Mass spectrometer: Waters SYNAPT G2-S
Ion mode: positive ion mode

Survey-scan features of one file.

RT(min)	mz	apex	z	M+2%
11.91	108.081	5.6e2	-	-
11.91	802.793	4.4e2	-	-
11.91	226.159	4.2e2	-	-
11.91	114.894	4.0e2	-	-
11.91	187.144	3.6e2	-	-
11.91	373.217	3.3e2	-	-
11.91	204.124	3.3e2	-	-
11.91	120.081	2.7e2	-	-
11.96	469.329	6.9e2	-	-
11.96	485.302	6.9e2	-	-
11.96	194.115	5.4e2	-	-
11.96	175.131	5.1e2	-	-
11.96	277.104	4.3e2	-	-
11.96	425.137	4.1e2	-	-
11.96	750.785	4.0e2	-	-
11.96	313.235	3.9e2	-	-
11.96	441.110	3.8e2	-	-
11.96	199.095	3.6e2	-	-
11.96	705.527	3.1e2	-	-
12.04	355.152	1.4e3	-	-
12.04	371.126	5.9e2	-	-
12.04	149.083	5.8e2	-	-
12.04	465.172	3.0e2	-	-
12.04	154.098	2.8e2	-	-
12.10	677.449	1.5e3	-	-
12.10	664.506	8.8e2	-	-
12.10	377.120	6.8e2	-	-
12.10	303.105	4.8e2	-	-
12.10	329.229	4.0e2	-	-
12.10	305.157	3.5e2	-	-
12.10	175.097	2.8e2	-	-
12.10	362.150	2.7e2	-	-
12.10	134.097	2.6e2	-	-
12.18	718.840	4.4e2	-	-
12.18	133.077	3.5e2	-	-
12.18	353.080	2.2e2	-	-
12.18	710.804	1.9e2	-	-
12.18	126.111	1.8e2	-	-
12.24	802.800	4.3e2	-	-
12.24	719.521	3.8e2	-	-
12.24	249.048	3.6e2	-	-
12.24	380.899	3.3e2	-	-
12.24	184.113	3.2e2	-	-
12.24	256.265	2.8e2	-	-
12.24	124.076	2.5e2	-	-
12.24	127.088	2.4e2	-	-
12.31	123.092	1.6e3	-	-
12.31	137.108	9.8e2	-	-
12.31	666.822	6.0e2	-	-
12.31	139.124	4.6e2	-	-
12.31	498.905	4.4e2	-	-
12.31	172.112	4.4e2	-	-
12.31	373.221	3.7e2	-	-
12.31	271.117	3.1e2	-	-
12.31	138.092	3.1e2	-	-
12.31	172.153	3.1e2	-	-
12.31	191.029	3.0e2	-	-
12.31	258.139	2.9e2	-	-
12.31	345.189	2.4e2	-	-
12.31	126.076	2.1e2	-	-
12.31	111.067	2.1e2	-	-
12.37	633.112	1.7e3	-	-
12.37	110.072	9.5e2	-	-
12.37	152.118	7.6e2	-	-
12.37	164.119	6.2e2	-	-
12.37	289.154	5.6e2	-	-
12.37	163.123	3.2e2	-	-
12.37	359.204	3.0e2	-	-
12.37	488.870	2.8e2	-	-
12.37	489.191	2.7e2	-	-
12.37	221.115	2.6e2	-	-
12.43	285.131	5.2e2	-	-
12.43	139.098	5.1e2	-	-
12.43	118.066	4.8e2	-	-
12.43	155.155	3.1e2	-	-
12.43	175.124	3.1e2	-	-
12.43	844.779	2.8e2	-	-
12.43	151.098	2.8e2	-	-
12.43	259.080	1.9e2	-	-
12.51	696.007	2.2e3	2	-
12.51	699.488	1.1e3	-	-
12.51	706.473	7.7e2	-	-
12.51	152.119	6.2e2	-	-
12.51	666.827	4.3e2	-	-
12.51	135.092	3.6e2	-	-
12.51	132.081	3.5e2	-	-
12.51	165.049	3.3e2	-	-
12.51	150.091	3.3e2	-	-
12.51	307.187	3.1e2	-	-
12.51	377.209	2.6e2	-	-
12.51	846.701	2.6e2	-	-
12.51	176.082	2.4e2	-	-
12.51	733.552	2.3e2	-	-
12.51	162.127	1.9e2	-	-
12.57	361.147	1.4e3	-	-
12.57	136.087	4.9e2	-	-
12.57	336.129	3.9e2	-	-
12.57	181.110	3.1e2	-	-
12.57	313.216	2.7e2	-	-
12.57	447.905	2.6e2	-	-
12.57	361.243	2.5e2	-	-
12.64	138.103	1.1e3	-	-
12.64	239.089	5.9e2	-	-
12.64	289.126	5.9e2	-	-
12.64	191.130	4.1e2	-	-
12.64	273.132	3.4e2	-	-
12.64	153.113	3.0e2	-	-
12.64	333.336	3.0e2	-	-
12.64	194.128	2.8e2	-	-
12.64	358.148	2.4e2	-	-
12.64	122.072	2.4e2	-	-
12.64	272.189	2.3e2	-	-
12.70	685.199	2.4e3	-	-
12.70	333.097	5.0e2	-	-
12.70	303.107	3.7e2	-	-
12.70	152.108	3.0e2	-	-
12.78	705.132	2.4e3	1	57
12.78	705.511	6.2e2	-	-
12.78	216.129	5.8e2	-	-
12.78	180.114	4.4e2	-	-
12.78	421.148	3.5e2	-	-
12.78	293.172	3.1e2	-	-
12.78	479.852	2.9e2	-	-
12.78	400.217	2.7e2	-	-
12.78	166.134	2.6e2	-	-
12.78	136.049	2.1e2	-	-
12.78	173.107	1.9e2	-	-
12.84	151.124	5.7e2	-	-
12.84	420.889	5.4e2	-	-
12.84	761.569	4.7e2	1	-
12.84	192.139	3.5e2	-	-
12.84	250.177	3.3e2	-	-
12.84	166.109	3.1e2	-	-
12.84	182.191	2.3e2	-	-
12.84	251.046	2.1e2	-	-
12.84	177.139	1.9e2	-	-
12.90	125.108	1.4e3	-	-
12.90	227.127	5.2e2	-	-
12.90	229.105	4.8e2	-	-
12.90	245.136	4.8e2	-	-
12.90	262.181	4.4e2	-	-
12.90	787.586	3.5e2	1	-
12.90	445.225	3.0e2	-	-
12.90	203.128	2.8e2	-	-
12.90	249.148	2.3e2	-	-
12.97	701.409	2.1e3	-	-
12.97	483.178	1.4e3	-	-
12.97	663.452	8.1e2	-	-
12.97	449.200	4.9e2	-	-
12.97	415.153	4.9e2	-	-
12.97	168.114	4.1e2	-	-
12.97	302.079	3.5e2	-	-
12.97	312.259	2.6e2	-	-
13.03	727.507	1.5e3	2	-
13.03	725.025	8.8e2	2	-
13.03	333.095	7.6e2	-	-
13.03	399.179	7.2e2	-	-
13.03	193.132	4.8e2	-	-
13.03	499.153	3.7e2	-	-
13.03	199.095	2.8e2	-	-
13.11	467.205	2.2e3	-	-
13.11	271.188	1.0e3	-	-
13.11	107.967	7.1e2	-	-
13.11	354.285	6.2e2	-	-
13.11	177.114	6.1e2	-	-
13.11	243.942	5.3e2	-	-
13.11	504.849	5.2e2	-	-
13.11	313.162	4.3e2	-	-
13.11	150.977	4.3e2	-	-
13.11	179.118	3.6e2	-	-
13.17	232.897	2.4e3	-	-
13.17	259.916	1.2e3	-	-
13.17	234.894	9.1e2	-	-
13.17	139.915	8.8e2	-	-
13.17	395.891	5.6e2	-	-
13.17	612.182	4.7e2	-	-
13.17	255.119	4.7e2	-	-
13.17	337.234	4.2e2	-	-
13.17	291.157	3.5e2	-	-
13.17	161.108	3.4e2	-	-
13.25	144.983	2.7e3	-	-
13.25	734.811	2.4e3	-	-
13.25	213.111	1.8e3	-	-
13.25	436.858	1.7e3	-	-
13.25	368.871	1.6e3	-	-
13.25	420.884	1.6e3	-	-
13.25	216.923	1.5e3	-	-
13.25	146.981	1.5e3	-	-
13.25	478.836	1.5e3	-	-
13.25	504.843	1.4e3	-	-
13.25	248.870	1.2e3	-	-
13.25	452.832	1.2e3	-	-
13.25	274.873	1.2e3	-	-
13.25	572.833	9.9e2	-	-
13.25	656.794	9.2e2	-	-
13.25	766.766	8.1e2	-	-
13.25	520.818	7.9e2	-	-
13.25	546.822	7.8e2	-	-
13.25	112.896	7.5e2	-	-
13.25	123.941	7.2e2	-	-
